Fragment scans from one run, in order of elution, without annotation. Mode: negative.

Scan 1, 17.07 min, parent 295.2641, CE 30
strong (>30%): 295.2649
medium (5-30%): 213.1498

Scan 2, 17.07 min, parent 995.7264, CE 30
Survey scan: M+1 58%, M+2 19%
strong (>30%): 995.7286
weak (<5%): 110.6373 124.4528 162.9162

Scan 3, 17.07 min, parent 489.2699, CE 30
strong (>30%): 59.0140 87.0086 100.9338 127.8788 238.1392

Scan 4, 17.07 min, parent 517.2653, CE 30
strong (>30%): 59.0139 61.9885 113.0613 130.9864 206.0288 301.7685

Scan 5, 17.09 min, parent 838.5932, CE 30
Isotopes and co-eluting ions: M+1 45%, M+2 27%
strong (>30%): 307.2653 756.5915
medium (5-30%): 96.0204 279.2347 292.1175 295.2668 724.0742

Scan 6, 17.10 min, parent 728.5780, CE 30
strong (>30%): 281.2485
medium (5-30%): 255.2333 279.2345 281.2855 464.3156
weak (<5%): 140.0129 273.7026 283.2634 330.6987 446.3075 578.4662

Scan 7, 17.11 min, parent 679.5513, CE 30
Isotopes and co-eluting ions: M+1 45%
strong (>30%): 146.2233 153.7921 166.0807 177.4132 381.8524

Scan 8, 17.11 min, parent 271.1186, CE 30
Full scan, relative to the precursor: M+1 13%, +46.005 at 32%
strong (>30%): 59.0139 271.1211
medium (5-30%): 87.0092 211.9220

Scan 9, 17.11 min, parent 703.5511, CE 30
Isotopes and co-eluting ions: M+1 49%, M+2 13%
strong (>30%): 427.4565 571.6635 631.7211 642.2216

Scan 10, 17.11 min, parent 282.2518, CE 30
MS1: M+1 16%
strong (>30%): 282.2521
medium (5-30%): 59.6661 69.5947 86.6148 90.5447 106.8205 111.5074 158.1282 201.0257

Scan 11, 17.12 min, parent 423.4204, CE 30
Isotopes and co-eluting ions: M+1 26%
strong (>30%): 423.4226
weak (<5%): 256.7662 320.1468 365.4416

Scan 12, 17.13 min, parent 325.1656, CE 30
strong (>30%): 164.1746 182.8826 325.1685

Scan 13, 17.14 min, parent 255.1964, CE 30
strong (>30%): 255.2326
medium (5-30%): 255.1980
weak (<5%): 255.1244 255.1604 255.2594

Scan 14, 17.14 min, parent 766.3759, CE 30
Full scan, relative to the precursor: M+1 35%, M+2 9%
strong (>30%): 141.0166
medium (5-30%): 121.0299 389.1283 577.4095 667.4591

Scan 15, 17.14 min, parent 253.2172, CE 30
strong (>30%): 209.1552 253.2163

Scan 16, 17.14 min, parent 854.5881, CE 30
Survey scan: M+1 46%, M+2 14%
strong (>30%): 281.2484 311.2956 772.5862
medium (5-30%): 140.0121 282.2521 295.2649 773.5962
weak (<5%): 231.0870 297.2808 312.3000 508.3438 770.4323

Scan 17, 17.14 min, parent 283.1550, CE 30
strong (>30%): 59.0136

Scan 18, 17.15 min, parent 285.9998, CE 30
strong (>30%): 59.0137
medium (5-30%): 55.9134 109.8718 160.8781

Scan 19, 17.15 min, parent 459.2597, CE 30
strong (>30%): 59.0139 69.8808 265.7521 449.0688

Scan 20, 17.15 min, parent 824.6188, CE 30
strong (>30%): 281.2485 295.2641 742.5744 824.6189
medium (5-30%): 282.2513 460.3212 464.3142 478.3314 743.5862
weak (<5%): 281.2088 295.3072 296.2699 309.2805 625.6545

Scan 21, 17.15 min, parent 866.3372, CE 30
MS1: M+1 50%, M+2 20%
strong (>30%): 100.9336 158.9751
medium (5-30%): 154.2256 154.9245

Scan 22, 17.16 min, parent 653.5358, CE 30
strong (>30%): 593.5717
medium (5-30%): 223.2071 249.2233 324.3270 325.3292 350.3422 351.3455 561.5421 563.5583 592.5664 594.5740
weak (<5%): 307.3009 366.3380 562.5497

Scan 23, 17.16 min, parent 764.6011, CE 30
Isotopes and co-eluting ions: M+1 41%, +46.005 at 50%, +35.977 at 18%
strong (>30%): 141.0168

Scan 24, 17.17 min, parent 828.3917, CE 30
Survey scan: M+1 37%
strong (>30%): 121.0294
medium (5-30%): 281.2491 282.2526 389.9868 463.7064 496.3311 745.5815

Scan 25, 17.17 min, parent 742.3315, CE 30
strong (>30%): 281.2486 295.2642
medium (5-30%): 478.3303
weak (<5%): 140.0117 460.3195 464.3147

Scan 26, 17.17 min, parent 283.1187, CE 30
strong (>30%): 283.2641
weak (<5%): 282.2525 283.1953

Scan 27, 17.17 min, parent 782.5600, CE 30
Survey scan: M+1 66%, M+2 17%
strong (>30%): 100.9334 158.9753
medium (5-30%): 97.0652 159.0662
weak (<5%): 101.0249 101.9343 159.0302 215.9515 709.6241

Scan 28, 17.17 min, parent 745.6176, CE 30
strong (>30%): 121.0294 281.2488 282.2521 283.2576 623.5825
medium (5-30%): 122.0330 295.2646 296.2675 297.2733 480.3437 481.3486 622.5813 624.5867
weak (<5%): 575.5672

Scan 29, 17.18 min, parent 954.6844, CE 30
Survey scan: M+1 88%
strong (>30%): 141.0168
medium (5-30%): 135.0035 632.5983 812.6611 813.6752 834.6422

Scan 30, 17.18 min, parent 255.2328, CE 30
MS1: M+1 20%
strong (>30%): 255.2327
medium (5-30%): 255.1978
weak (<5%): 255.1231 255.1607 255.2592 255.2869 255.3035

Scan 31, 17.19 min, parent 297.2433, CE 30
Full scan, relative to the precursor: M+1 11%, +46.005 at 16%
strong (>30%): 297.2436
medium (5-30%): 121.0298

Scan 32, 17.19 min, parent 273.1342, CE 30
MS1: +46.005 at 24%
strong (>30%): 59.0138 213.0777 273.1360
medium (5-30%): 192.8056

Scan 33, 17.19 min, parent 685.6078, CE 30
strong (>30%): 625.5914
medium (5-30%): 382.3698 383.3725 395.3708 623.5778 624.5875 626.5961
weak (<5%): 253.2164 339.3317 340.3305 394.3706 577.5661 589.5771 607.5817

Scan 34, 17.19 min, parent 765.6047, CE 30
strong (>30%): 141.0167
medium (5-30%): 142.0206 143.0351
weak (<5%): 321.2484 333.6778

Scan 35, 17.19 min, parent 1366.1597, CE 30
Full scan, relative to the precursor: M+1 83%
strong (>30%): 281.2486 742.5762
medium (5-30%): 282.2517 295.2642 478.3314 743.5827
weak (<5%): 296.2665 460.3185 464.3163

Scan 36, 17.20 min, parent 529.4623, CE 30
strong (>30%): 529.4630
medium (5-30%): 143.0503 175.0291 321.2603

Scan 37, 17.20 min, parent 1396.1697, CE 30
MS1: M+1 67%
strong (>30%): 281.2490 311.2965 772.5853
medium (5-30%): 282.2493 312.3008 465.8889 575.2375 773.5844 793.7535

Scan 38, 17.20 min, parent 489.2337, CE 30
strong (>30%): 59.0138 72.3422 74.8611 125.1746 273.1064

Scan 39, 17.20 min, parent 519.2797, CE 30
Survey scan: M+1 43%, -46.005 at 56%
strong (>30%): 59.0138 240.7255 280.3096 281.0724 321.6815

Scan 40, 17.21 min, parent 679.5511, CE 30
strong (>30%): 75.0422 92.8810 271.1268 623.7346 641.1606

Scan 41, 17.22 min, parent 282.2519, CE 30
strong (>30%): 282.2515
medium (5-30%): 144.8142 191.9307

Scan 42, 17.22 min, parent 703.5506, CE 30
strong (>30%): 78.9191 80.9173 279.1076 394.2460 441.3756 504.5457 541.1138 555.2096 555.3096 580.0811

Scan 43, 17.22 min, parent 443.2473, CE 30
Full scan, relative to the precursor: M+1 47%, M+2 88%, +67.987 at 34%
strong (>30%): 359.1538 427.2139
medium (5-30%): 59.0138 300.6902 443.2417

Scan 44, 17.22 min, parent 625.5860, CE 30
strong (>30%): 625.5887
medium (5-30%): 382.3647 383.3695 395.3724 577.5664
weak (<5%): 253.2187 254.2199 255.2523 310.3212 311.3221 381.3582 394.3675 593.5587 607.5801

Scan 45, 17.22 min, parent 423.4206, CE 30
strong (>30%): 86.4160 97.6118 103.7292 136.1918 166.7162 423.4219

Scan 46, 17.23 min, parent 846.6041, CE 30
strong (>30%): 141.0170 295.2648
medium (5-30%): 127.0976 170.1861 297.9208 407.8412 648.1205 772.6300 773.6404

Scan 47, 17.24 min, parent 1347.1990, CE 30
strong (>30%): 681.6024 682.6071 723.6152 724.6176
medium (5-30%): 622.5784 623.5815 663.5988 664.5989 683.6134 725.6303
weak (<5%): 391.3138 551.5441 723.7796 724.4557

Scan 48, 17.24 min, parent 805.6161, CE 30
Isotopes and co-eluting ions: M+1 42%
strong (>30%): 129.0559 663.5935 681.6029 723.6146 745.5982
medium (5-30%): 281.2492 551.5444 573.5267 664.6007 682.6099 724.6193 746.6075 805.6222
weak (<5%): 293.8685

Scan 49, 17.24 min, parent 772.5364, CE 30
strong (>30%): 148.9525 281.2486 311.2959
medium (5-30%): 140.0121 253.2173 267.2318 282.2530 295.2664 339.3280
weak (<5%): 254.2209 325.3126 508.3411

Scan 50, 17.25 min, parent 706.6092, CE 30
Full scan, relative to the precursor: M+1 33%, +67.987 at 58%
strong (>30%): 83.0249
medium (5-30%): 112.9860 207.9950 576.9999

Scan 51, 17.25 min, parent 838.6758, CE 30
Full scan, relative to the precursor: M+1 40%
strong (>30%): 215.0923 295.2630 756.5882
medium (5-30%): 112.0719 234.0693 250.9263 296.2701 478.3285 622.5837 757.6144

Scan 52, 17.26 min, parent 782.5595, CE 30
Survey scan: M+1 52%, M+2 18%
strong (>30%): 100.9335 158.9754
medium (5-30%): 159.0662
weak (<5%): 97.0660 101.0242 101.9335 159.9760

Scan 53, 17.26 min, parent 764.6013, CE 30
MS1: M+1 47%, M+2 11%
strong (>30%): 141.0168
weak (<5%): 139.0073 528.5289 622.5768 704.5573

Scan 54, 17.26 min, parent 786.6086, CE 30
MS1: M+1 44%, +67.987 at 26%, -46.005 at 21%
strong (>30%): 168.0439 175.0916 553.4108 587.9360

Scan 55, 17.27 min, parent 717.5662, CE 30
strong (>30%): 269.2487
medium (5-30%): 322.5010 466.3310

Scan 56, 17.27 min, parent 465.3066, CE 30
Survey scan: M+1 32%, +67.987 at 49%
strong (>30%): 59.0139
medium (5-30%): 55.6629 61.9885 75.4806 80.4135 313.4872 405.2857

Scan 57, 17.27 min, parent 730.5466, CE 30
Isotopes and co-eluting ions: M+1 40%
strong (>30%): 281.2484
medium (5-30%): 267.2340 281.2855 282.2514 466.3279
weak (<5%): 206.1351 217.0269 288.9026 350.8986 448.3270

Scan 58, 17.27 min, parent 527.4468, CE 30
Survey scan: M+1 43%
strong (>30%): 527.4473
weak (<5%): 59.0136 121.0300 154.0852

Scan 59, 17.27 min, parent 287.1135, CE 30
strong (>30%): 59.0138
medium (5-30%): 203.9736 227.9745
weak (<5%): 287.1150

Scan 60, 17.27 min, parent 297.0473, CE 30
strong (>30%): 74.9158 297.0481

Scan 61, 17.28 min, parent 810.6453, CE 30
strong (>30%): 143.0714 281.2493 305.2481 325.3113
medium (5-30%): 187.0610 187.0966 338.2147

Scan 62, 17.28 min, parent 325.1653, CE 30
strong (>30%): 85.9543

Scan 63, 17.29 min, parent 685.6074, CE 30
strong (>30%): 625.5900
medium (5-30%): 126.1468 192.8990 230.0889 282.2185 344.9901 624.5869

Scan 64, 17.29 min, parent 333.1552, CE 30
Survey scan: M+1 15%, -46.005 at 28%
strong (>30%): 57.0346 59.0138 87.0087 254.9567 333.1524

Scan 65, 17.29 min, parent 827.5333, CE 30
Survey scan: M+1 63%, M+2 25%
strong (>30%): 100.9339 158.9753 281.2483 295.2657 296.2671 745.5870
medium (5-30%): 121.0297

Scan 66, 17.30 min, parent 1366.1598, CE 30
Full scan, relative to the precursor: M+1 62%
strong (>30%): 418.0852 858.1478

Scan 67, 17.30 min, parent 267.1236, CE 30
strong (>30%): 65.7924 92.3016 117.7263 126.0096 137.3884 217.4999

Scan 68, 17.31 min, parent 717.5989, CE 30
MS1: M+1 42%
strong (>30%): 269.2501 657.6174
medium (5-30%): 431.9795 543.4337

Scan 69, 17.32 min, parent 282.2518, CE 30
strong (>30%): 282.2520
medium (5-30%): 136.8773 182.0072 201.0265 258.8181 277.8418

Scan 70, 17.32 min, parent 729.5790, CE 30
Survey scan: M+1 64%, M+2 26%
strong (>30%): 281.2487 282.2513
medium (5-30%): 269.8818 344.9541 407.8792 656.6170 696.2875

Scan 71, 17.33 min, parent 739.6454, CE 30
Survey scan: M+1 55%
strong (>30%): 85.8700 107.9677 153.5623 321.0999

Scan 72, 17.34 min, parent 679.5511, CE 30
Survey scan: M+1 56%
strong (>30%): 74.9028 109.0605 158.9763 307.2063 368.7621 480.5526 590.5502

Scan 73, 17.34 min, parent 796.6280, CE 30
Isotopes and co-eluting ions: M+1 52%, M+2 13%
strong (>30%): 141.0171
medium (5-30%): 103.1321 393.3750 439.1927 654.6051

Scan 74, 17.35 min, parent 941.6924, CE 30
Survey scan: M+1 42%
strong (>30%): 141.0170 785.6586
medium (5-30%): 292.7867 300.3636

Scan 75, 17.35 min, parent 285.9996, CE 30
strong (>30%): 59.0139
medium (5-30%): 167.1508 170.8006 204.9738

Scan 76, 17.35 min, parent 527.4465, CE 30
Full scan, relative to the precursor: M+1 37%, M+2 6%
strong (>30%): 56.5512 58.8289 60.6347

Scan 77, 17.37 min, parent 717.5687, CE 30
strong (>30%): 255.2345 269.2488
medium (5-30%): 349.8074 693.3839

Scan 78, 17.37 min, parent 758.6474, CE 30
strong (>30%): 281.2480 295.2638
medium (5-30%): 101.9513 125.0101 130.8552 138.0011 207.2598

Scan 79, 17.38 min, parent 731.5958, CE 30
strong (>30%): 281.2493 282.2531 337.1865
medium (5-30%): 501.7269

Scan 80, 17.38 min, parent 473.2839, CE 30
strong (>30%): 473.2809
medium (5-30%): 54.0348 59.0138 61.9884 87.0089 135.8763 143.0701 467.4866

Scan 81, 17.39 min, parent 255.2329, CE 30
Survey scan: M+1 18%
strong (>30%): 255.2327
weak (<5%): 87.0086

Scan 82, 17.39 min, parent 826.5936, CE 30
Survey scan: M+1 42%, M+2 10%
strong (>30%): 281.2486 295.2639 744.5919
medium (5-30%): 282.2534 296.2685 480.3465 745.5930
weak (<5%): 281.2126 297.2732 462.3319 466.3282 690.0505

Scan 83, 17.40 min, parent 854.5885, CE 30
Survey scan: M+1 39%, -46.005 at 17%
strong (>30%): 267.2331
medium (5-30%): 140.0134 261.9350 275.9437 281.2479 295.2646 325.3112 679.3873 772.5895
weak (<5%): 140.9033 309.6833

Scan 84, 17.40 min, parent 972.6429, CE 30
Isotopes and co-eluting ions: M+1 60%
strong (>30%): 141.0170 158.9753
medium (5-30%): 131.8874 159.0657 816.6819

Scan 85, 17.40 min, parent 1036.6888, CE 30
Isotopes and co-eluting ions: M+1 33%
strong (>30%): 141.0168
medium (5-30%): 228.9954 234.0178 318.8744 588.4413 632.6152 753.2402 812.6671

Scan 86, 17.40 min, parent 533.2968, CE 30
strong (>30%): 59.0137 61.9884 62.1906 82.8336 150.3755 232.9435

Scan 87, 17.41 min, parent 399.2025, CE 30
strong (>30%): 53.9659 59.0139 87.0092 143.1774 234.9772 303.0788 340.3834 383.3000

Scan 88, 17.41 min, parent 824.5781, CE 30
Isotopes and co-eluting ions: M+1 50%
strong (>30%): 295.2642
medium (5-30%): 296.2689 464.3152 742.5735
weak (<5%): 295.3076 446.3068 743.5764

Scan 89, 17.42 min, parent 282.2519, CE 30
strong (>30%): 282.2513
medium (5-30%): 112.4662 124.1883

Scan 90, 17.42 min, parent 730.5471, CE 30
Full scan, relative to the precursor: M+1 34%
strong (>30%): 281.2485
medium (5-30%): 109.8481 282.2523 352.1485 551.9113

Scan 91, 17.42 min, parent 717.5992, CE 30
strong (>30%): 269.2474
medium (5-30%): 100.9334 123.0234 255.2342 289.9181 389.2575 562.1912

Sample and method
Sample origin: Caenorhabditis elegans
Instrument: Thermo Orbitrap ID-X Tribrid
This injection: genotype: osm-8(dr170) mutant; method: negative mode lipidomics, C18; medium: NGM plates with OP50, 51 mM NaCl; time: day 1 adult; material: whole worms (day 1 adults); chromatography: Reversed phase; Thermo Accucore Vanquish C18+ UHPLC (100 x 2.1mm, 1.5um)
Data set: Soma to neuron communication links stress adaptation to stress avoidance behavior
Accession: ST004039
